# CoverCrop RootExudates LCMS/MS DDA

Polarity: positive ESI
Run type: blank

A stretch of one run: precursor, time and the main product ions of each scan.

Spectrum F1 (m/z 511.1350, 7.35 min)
m/z (Th)	265.1076	207.0659	266.1118	453.1197	149.0237
relative abundance	1000	128	82	68	47

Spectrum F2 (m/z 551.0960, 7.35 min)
m/z (Th)	229.0484	179.0298	207.0702	179.0381	413.1171	149.0246	230.0508	149.0306	435.0960	189.0638	157.0535	171.0065	511.1636	230.0616	329.1377	435.1245	413.3057
relative abundance	1000	442	435	137	102	93	92	71	61	52	48	47	46	45	42	40	40

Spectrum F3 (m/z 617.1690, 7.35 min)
m/z (Th)	403.1002	265.1051	266.2803	604.9290	537.1332	443.1400	417.8927	248.1029	266.1211	462.7565	505.1845	171.0884	421.1471	229.0482	111.0453	266.1101	207.0745	488.2230	116.0839	543.4040	563.8560	573.2750	596.3354	182.0949	509.7535	545.7252	589.3116	129.0782	421.1870	453.1283	555.3181	328.1708	353.0810	520.2987	564.3395	207.0639
relative abundance	1000	974	211	150	144	131	121	111	103	103	99	94	90	88	80	79	76	72	68	68	64	62	62	60	60	60	57	53	53	53	53	51	51	51	51	49

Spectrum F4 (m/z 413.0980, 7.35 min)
m/z (Th)	297.0404	149.0235	189.0545	355.0821	207.0658	189.0636	298.0435
relative abundance	1000	755	304	284	207	124	97

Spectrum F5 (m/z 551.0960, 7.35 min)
m/z (Th)	229.0493	179.0327	207.0691	511.1643	179.0440	171.0065	413.1282	522.3001	469.0754	230.0539	157.0541	436.0989	157.0461
relative abundance	1000	597	309	225	115	107	93	61	57	56	53	47	40

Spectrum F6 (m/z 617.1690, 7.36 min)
m/z (Th)	265.1090	403.1131	403.0936	422.1574	491.1478	149.0231	187.1042	446.2197	537.1161	404.1097	323.1670	207.0636	555.3110	610.2483	215.1006	316.8005	411.9730	476.2945	266.2809	380.7264	248.1029	319.9348	266.1188	320.1929	521.2304	421.1516	117.0971	336.1812	422.1675	199.1459	353.0974	467.2549	98.0999	536.0163	201.0710	421.2294
relative abundance	1000	440	297	112	109	104	84	80	77	72	70	67	67	67	65	62	62	62	60	60	57	57	55	55	55	52	50	48	47	47	45	45	43	43	42	42

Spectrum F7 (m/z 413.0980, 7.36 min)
m/z (Th)	297.0401	149.0238	189.0549	355.0839	298.0444	207.0674	121.0308	356.0872	190.0572
relative abundance	1000	614	440	257	125	123	54	46	40

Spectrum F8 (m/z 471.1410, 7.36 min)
m/z (Th)	355.0819	297.0400	189.0549	149.0237	207.0654	247.0968	356.0853	265.1081	413.1238	298.0430	339.0876	190.0590	208.0691
relative abundance	1000	979	949	751	720	177	152	115	107	97	86	66	42

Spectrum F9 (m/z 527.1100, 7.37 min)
m/z (Th)	207.0687	149.0244	325.1747	135.0575	417.3424	427.1252	454.1266	418.2831	392.1293	451.2729	510.2557	117.1173	166.0868	246.0432	342.2441	287.1187	117.0956	230.2631	245.0916	466.2550	353.1747	492.3241	117.0857	187.1548	492.3083	495.1899	508.5880	452.1138	246.1240	264.2285	435.0069	133.0917	450.2214	94.0740	288.1279	428.2917
relative abundance	1000	965	673	606	576	524	441	419	404	374	367	299	292	292	284	269	265	262	262	254	247	232	230	224	224	224	224	217	209	209	209	202	202	195	195	195

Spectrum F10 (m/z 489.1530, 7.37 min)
m/z (Th)	207.0665	265.1070	355.0819	189.0560	149.0227	297.0375	149.0291	413.1259	247.0991	356.0837	266.1105	297.0508	471.1756	208.0685	414.1255
relative abundance	1000	895	524	409	304	150	129	128	93	85	82	74	71	70	41

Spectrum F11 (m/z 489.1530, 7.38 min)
m/z (Th)	207.0665	265.1085	355.0820	149.0242	189.0563	297.0415	413.1240	266.1110	356.0827	247.0968	471.1686	339.0904	472.1706	208.0748
relative abundance	1000	871	434	335	295	217	143	121	74	68	63	54	47	41

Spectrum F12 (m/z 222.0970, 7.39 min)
m/z (Th)	207.1052	206.0992	208.1077	191.0754	165.0734
relative abundance	1000	99	95	61	49

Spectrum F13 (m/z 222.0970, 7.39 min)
m/z (Th)	207.1057	206.1016	208.1112	165.0701	191.0727	166.0778	206.0895	220.1088
relative abundance	1000	107	92	80	66	62	47	42

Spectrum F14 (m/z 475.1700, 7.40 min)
m/z (Th)	265.1050	265.1187	229.1414	434.2401	251.1201	207.0700	247.0587	211.0769	207.0615	122.0367	399.1975	251.1315	189.0520	423.2407	229.1583	181.8937	276.2109	193.1136	367.2843	415.2442	393.1658	355.2130	251.1128	149.0255	167.1251	363.1353	249.1105	266.1254	313.2134	398.2214	244.1736	431.2630	457.1242	189.0621	207.0461	247.0958
relative abundance	1000	474	263	227	227	201	167	151	150	136	129	115	108	108	106	103	100	98	91	91	84	79	78	72	72	69	67	67	67	67	65	65	65	62	62	62

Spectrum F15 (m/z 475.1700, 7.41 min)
m/z (Th)	265.1066	251.1261	229.1445	251.1411	266.1108	207.0675	211.0907	359.1025	229.0518	341.0922	417.1573	257.1470	361.2145	154.0907	252.1355	149.0217	332.2520	208.0782	247.0528	125.0942	465.2183	397.1830	366.3838	247.0390
relative abundance	1000	374	350	325	193	173	86	84	79	75	75	70	60	58	58	57	52	49	48	45	45	44	42	41

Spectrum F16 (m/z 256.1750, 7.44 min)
m/z (Th)	213.1530	185.1202	199.1371	227.1640	184.1120	227.1757	212.1494	212.1392	241.1810	228.1712	198.1301	171.0983	238.1574	186.1233	213.0747	98.9807	200.1539	195.1271	155.0838	162.0547	189.1461	226.1563	214.1563	214.1725	132.0845	149.0285	125.0527	154.0699
relative abundance	1000	971	936	362	320	252	243	216	209	194	141	98	96	94	84	74	74	68	65	62	62	62	59	56	54	51	50	50

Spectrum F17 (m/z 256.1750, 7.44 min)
m/z (Th)	185.1226	213.1503	199.1368	184.1138	212.1471	227.1690	226.1634	186.1226	241.1835	200.1351	170.0999	194.1029	227.1776	157.0555	183.1115	198.1247	223.1452	171.1073	228.1735	211.1576	200.1450	214.1697
relative abundance	1000	985	757	359	261	220	215	130	123	85	82	78	72	71	64	64	60	54	54	51	45	44

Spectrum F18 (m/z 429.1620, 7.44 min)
m/z (Th)	403.2205	100.1201	347.1148	275.1032	286.7963	357.2962	397.1825	389.1971	299.2083	100.1135	386.2512	281.1178	348.1475	136.1239	123.0468	133.0697	232.1087	347.0552	368.1717	371.1443	196.1366	309.2269	347.1813	282.1918	315.0823	340.2651	412.2237	181.0950	182.1842	233.0604	259.1355	314.1760	325.1595	387.2063	105.0692	112.1191
relative abundance	1000	825	676	566	465	465	414	364	343	333	333	303	303	293	283	283	283	273	273	273	263	263	263	253	253	253	253	242	242	242	242	242	242	242	232	232

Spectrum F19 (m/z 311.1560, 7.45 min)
m/z (Th)	209.1172	153.0512	210.1221	189.0030	293.2139	137.1047	91.0598	121.1020	181.1246	95.0932	237.1111	181.1174
relative abundance	1000	87	86	79	73	72	63	62	59	56	53	41

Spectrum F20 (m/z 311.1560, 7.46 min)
m/z (Th)	209.1196	153.0537	91.0554	210.1241	237.1119	111.0499	111.0415	95.0851	189.0043	189.0137	137.1096	163.1160	83.0564	287.7061	107.0498	184.2084	165.0876	121.1128	94.0787	135.1221	251.1666	100.0457	185.1238	83.0480	116.0636	251.1964
relative abundance	1000	159	139	126	101	92	91	86	82	81	79	79	63	62	57	57	55	53	50	49	47	46	46	44	42	41

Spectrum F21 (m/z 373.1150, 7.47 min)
m/z (Th)	333.1656	163.1220	188.9890	178.0534	318.0585	226.0926	310.1315	67.0539	260.8435	149.0243	200.0939	317.1465	121.0315	100.1126	169.0393	192.0999	222.1865	303.6746	224.1594	229.1647	287.1121	274.1281	291.0897	292.1849	355.2281	160.0742	258.0597	293.1959	367.1947	147.1177	199.1463	207.9413	301.1750	326.0917	373.1189	96.0803
relative abundance	1000	313	210	188	188	170	165	159	159	148	148	148	142	136	136	136	136	136	131	131	131	125	125	125	125	119	119	119	119	114	114	114	114	114	114	108

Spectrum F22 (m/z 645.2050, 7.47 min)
m/z (Th)	207.0698	265.1072	413.1239	627.2091	471.1660	355.0834	414.1345	628.2203	391.1607	453.1779	413.1430	287.1634	605.3309	522.1544	355.0957	256.1384	521.1525	363.1947	157.0465	206.8858	149.0306	295.1913	422.1505	516.2104	247.1012	523.1581	556.2598	599.2165	627.2949	72.0213	87.0421	511.2058	139.0425	569.1696	216.0931	569.1506
relative abundance	1000	699	506	389	335	231	165	154	148	121	102	101	99	92	88	88	88	86	82	82	75	75	75	73	70	70	70	70	70	68	66	66	64	62	60	59

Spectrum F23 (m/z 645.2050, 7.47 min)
m/z (Th)	413.1237	265.1085	149.0257	414.1347	627.2096	215.0848	157.0502	541.1685	422.1614	522.1520	628.3395	565.1363	471.1733	355.0912	157.0576	482.3240	247.0895	297.0493	363.1207	207.0662	355.0739	248.1075	189.0529	207.0759	383.2037	471.1593	645.2058	303.1807	490.7465	628.2079	458.2650	599.2107	356.0853	140.0539	399.1180	521.1516
relative abundance	1000	758	406	310	279	271	265	255	224	210	195	179	177	174	172	166	148	145	145	144	142	132	129	121	118	113	110	105	100	100	97	97	97	95	89	87

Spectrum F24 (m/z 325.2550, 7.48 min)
m/z (Th)	180.1790	208.1714	180.1695	180.1881	100.1129	98.9903	209.1677	163.1519	138.1292	285.1059	226.1859	98.9822	197.9025	107.0851	191.1259	285.1308	121.0993	124.1165	181.1801	109.1066	100.1066	101.1162	155.0401	279.2572	69.0725	171.1160	157.0987	163.0879	260.1225
relative abundance	1000	783	240	208	126	97	97	96	87	85	77	74	66	63	63	63	61	60	57	56	54	52	52	52	49	49	41	40	40

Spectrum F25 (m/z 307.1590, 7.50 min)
m/z (Th)	145.0122	290.2935	119.0857	207.1452	147.1226	136.0812	109.0998	271.0891	107.0920	100.1206	149.1348	115.0594	175.1531	243.1749	93.0694	113.0615	180.0182	198.0156	232.2221	113.8713	131.0455	213.0476	149.0310	214.9001	289.1423	91.0551	105.0720	123.1129	168.0347	205.0917	139.0714	159.1256	97.0671	125.0954	129.0707	135.1193
relative abundance	1000	896	610	584	572	520	493	493	454	442	429	416	416	416	403	390	390	390	364	351	338	338	325	325	325	312	312	299	299	299	286	273	260	260	260	260

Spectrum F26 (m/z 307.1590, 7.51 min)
m/z (Th)	135.0835	107.0504	107.0810	129.0737	148.0046	217.1920	136.1754	235.1290	115.0567	163.0762	150.1384	155.1882	287.0976	156.8946	120.0866	83.0495	135.0746	144.9664	167.0864	174.0619	185.1346	236.1481	272.2018	283.2683	249.1219	99.0777	113.9734	291.1647	109.1045	182.9615	219.1375	223.1312	237.1318	267.1394	220.9235	223.0451
relative abundance	1000	455	322	315	315	280	259	245	231	203	196	196	189	182	182	175	175	175	175	175	175	175	175	168	161	154	154	154	147	147	147	147	147	147	140	140

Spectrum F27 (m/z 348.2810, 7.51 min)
m/z (Th)	330.3025	74.0605	331.3065	104.0688	312.2996	266.2886	86.0619	81.0720	109.1011	251.2371
relative abundance	1000	252	170	77	49	46	46	46	44	42

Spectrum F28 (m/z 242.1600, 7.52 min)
m/z (Th)	171.1011	171.1102	213.1507	184.1130	172.1099	185.1233	199.1407	242.1629	212.1437	156.0778	186.0941	225.1336	198.1292	160.0796	224.1316	224.1465	154.0881	227.1641	183.1138	170.0921	173.1262	228.1052	117.0704	186.1030	208.1134	185.1107	211.0560	107.0897	128.0653	190.1714
relative abundance	1000	774	637	297	240	195	192	149	140	131	121	107	92	91	89	89	84	66	64	62	62	60	59	55	52	51	49	47	45	41

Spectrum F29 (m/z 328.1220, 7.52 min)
m/z (Th)	98.9843	98.9898	249.1350	121.1051	117.0709	256.1772	310.2550	204.9915	129.0277	133.1054	287.1045	159.1204	284.1535	259.1558	111.1218	141.0551	279.1548	113.0412	170.1603	236.2038	188.0788	222.1870	249.8036
relative abundance	1000	283	103	78	74	73	73	67	63	63	63	58	53	51	47	47	45	44	44	44	42	42	42

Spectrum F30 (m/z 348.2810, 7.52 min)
m/z (Th)	330.3008	312.2922	74.0605	331.3055	294.2807	104.0725
relative abundance	1000	166	158	97	51	47

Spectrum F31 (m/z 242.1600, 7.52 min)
m/z (Th)	171.1042	213.1498	170.0964	184.1137	224.1552	172.1147	224.1432	199.0917	172.1064	227.1691	134.1015	199.1276	186.0977	95.0845	185.1200	95.0905	212.1483	228.1008	214.1562
relative abundance	1000	437	242	179	160	103	97	88	81	75	72	69	61	48	44	41	41	41	40

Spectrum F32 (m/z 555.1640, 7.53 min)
m/z (Th)	327.1234	133.0873	468.1670	251.0918	398.2081	207.0627	435.1322	376.2078	328.1272	513.2818	258.2319	538.2783	234.1225	393.2620	519.2671	418.7023	477.1693	497.1884	408.2168	474.2115	117.0492	435.1947	466.8617	251.1084	548.3513	229.0801	413.2007	498.3487	345.1775	115.9600	269.0287	339.2256	361.1741	436.1373	462.7651	442.2459
relative abundance	1000	150	148	129	129	123	121	115	111	103	87	87	83	77	75	73	73	71	69	69	65	65	65	63	59	57	57	55	51	50	50	50	50	50	50	48

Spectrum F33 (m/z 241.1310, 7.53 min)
m/z (Th)	96.0954	95.0826	95.0891	191.1757	171.1067	184.1155	212.1109	67.0542	93.0700	121.1031	91.0546	135.1163	91.0611	213.1478	199.1391	170.0977	156.0828	107.0893	78.0479	225.1430	117.0699	132.0918	62.9936	79.0528	109.1022	211.1358	141.0695	186.0933	112.9593	196.1194	81.0674	97.1077	122.1120	165.0720	160.0774	227.1687
relative abundance	1000	976	911	846	598	594	590	555	555	513	500	491	461	453	444	436	427	411	410	410	393	393	376	367	359	359	333	329	325	325	308	308	299	299	282	248

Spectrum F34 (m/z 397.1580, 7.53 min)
m/z (Th)	357.2005	357.1717	110.0344	211.0900	123.0493	123.0408	110.0406	297.1713	357.2250	283.9920	149.0273	352.2893	361.2171	225.0835	207.0644	209.0731	379.2102	124.0424	249.1177	210.0998	284.1437	257.0360	238.2274	269.1466	299.1363	209.0876	284.0894	379.2636	114.0975	182.0627	293.6830	362.1956	119.0801	225.1007	242.1595	267.9894
relative abundance	1000	831	439	333	259	252	245	190	176	163	160	133	130	118	115	115	115	109	94	91	88	85	82	82	82	76	76	76	73	73	73	73	70	70	70	70

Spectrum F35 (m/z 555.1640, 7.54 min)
m/z (Th)	327.1244	494.2164	368.7501	295.1652	435.1263	265.1082	361.1251	269.0761	365.1852	520.0341	547.2858	229.0450	423.3440	137.0602	149.0253	152.1114	202.1191	187.1220	534.2315	305.1310	309.3030	286.1284	505.6133	167.0938	196.0701	251.0993	439.1151	498.1754	537.3016	208.0853	221.1240	409.7426	433.2699	469.1361	531.2365	420.0719
relative abundance	1000	295	231	183	174	171	171	152	149	143	140	137	137	122	122	119	104	101	101	97	97	91	91	88	88	87	85	85	85	79	79	79	79	79	79	76

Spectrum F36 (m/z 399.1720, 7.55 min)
m/z (Th)	327.1454	343.1380	283.1185	267.1173	343.1253	317.1280	297.1365	271.0698	207.0700	318.1278	225.0757	271.0846	358.1605	297.1248	211.0457	227.0587	359.1784	344.1450	263.1532	298.1343	328.1316	382.3085	197.0742	355.2984	149.0210	181.0818	359.2159	210.1823	294.1607	328.1453	267.0913	317.1461	227.0710	342.2143
relative abundance	1000	606	329	196	188	174	147	132	108	104	98	82	81	79	75	71	71	60	53	52	51	50	49	47	46	46	45	44	44	44	43	42	41	41

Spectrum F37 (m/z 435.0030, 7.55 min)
m/z (Th)	377.2716	395.1553	238.1500	138.1318	208.0802	213.0951	264.1075	283.1188	266.1208	277.1642	107.0837	235.0964	245.1048	254.9747	257.0984	407.0015	376.2771	378.2737	207.0580	236.1551	271.2026	283.1098	302.1648	319.2493	370.2180	261.0482	121.0271	149.0659	151.0710	155.1061	207.0722	333.2301	390.1960	201.0985	217.1044	235.0822
relative abundance	1000	907	860	837	814	790	790	679	651	651	605	605	605	605	605	605	581	581	558	558	558	558	558	558	558	535	511	488	488	488	488	488	488	465	465	465

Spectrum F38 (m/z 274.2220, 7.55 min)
m/z (Th)	232.1732	176.1080	174.1304	177.1564	204.0903	120.0861	81.0673	232.1177	161.1253	120.0800	146.0952	183.1206	256.2849	148.1264	149.1354	190.1262	259.2451	147.1211	172.1156	246.1950	202.1638	234.2009	161.0935	240.1012	162.1080	174.1179	133.1071	214.1638	233.1040	161.1121	173.1127	201.0894	118.0664	258.1099	156.0994	175.1288
relative abundance	1000	649	403	354	349	303	299	290	249	227	213	213	195	190	190	163	159	154	154	154	150	150	145	145	136	136	127	127	127	122	122	122	118	118	113	113

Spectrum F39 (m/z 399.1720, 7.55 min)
m/z (Th)	327.1394	343.1392	327.1536	297.1370	317.1282	271.0814	267.1191	283.1122	283.1266	318.1338	328.1423	267.1325	328.1572	158.9620	297.1216	225.0750	269.0668	181.0864	285.1106	335.1495	271.1009	211.0662	284.1197	359.2296	287.0692	174.1426	207.0645	211.0537	180.0922	223.0657	344.1404	230.1230	298.1363
relative abundance	1000	654	627	445	333	209	161	147	146	108	97	83	80	77	72	71	68	64	63	63	58	57	56	53	53	52	50	50	48	48	46	44	42

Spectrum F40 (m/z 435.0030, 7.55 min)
m/z (Th)	208.0762	198.1334	293.0308	355.1961	390.1485	279.1418	283.0033	390.1272	257.0891	271.2110	277.1555	284.9703	314.2003	388.2401	373.2416	300.2383	303.1588	347.2402	418.2616	177.0939	264.0966	295.1160	320.1314	321.0961	185.0801	288.2338	347.6935	348.2075	353.1268	394.0757	114.0548	211.1155	314.1186	337.1508	149.1354	150.9509
relative abundance	1000	890	575	534	534	507	452	452	411	398	398	384	384	384	370	356	343	343	343	329	329	329	329	329	315	315	315	315	315	301	288	288	288	288	274	274
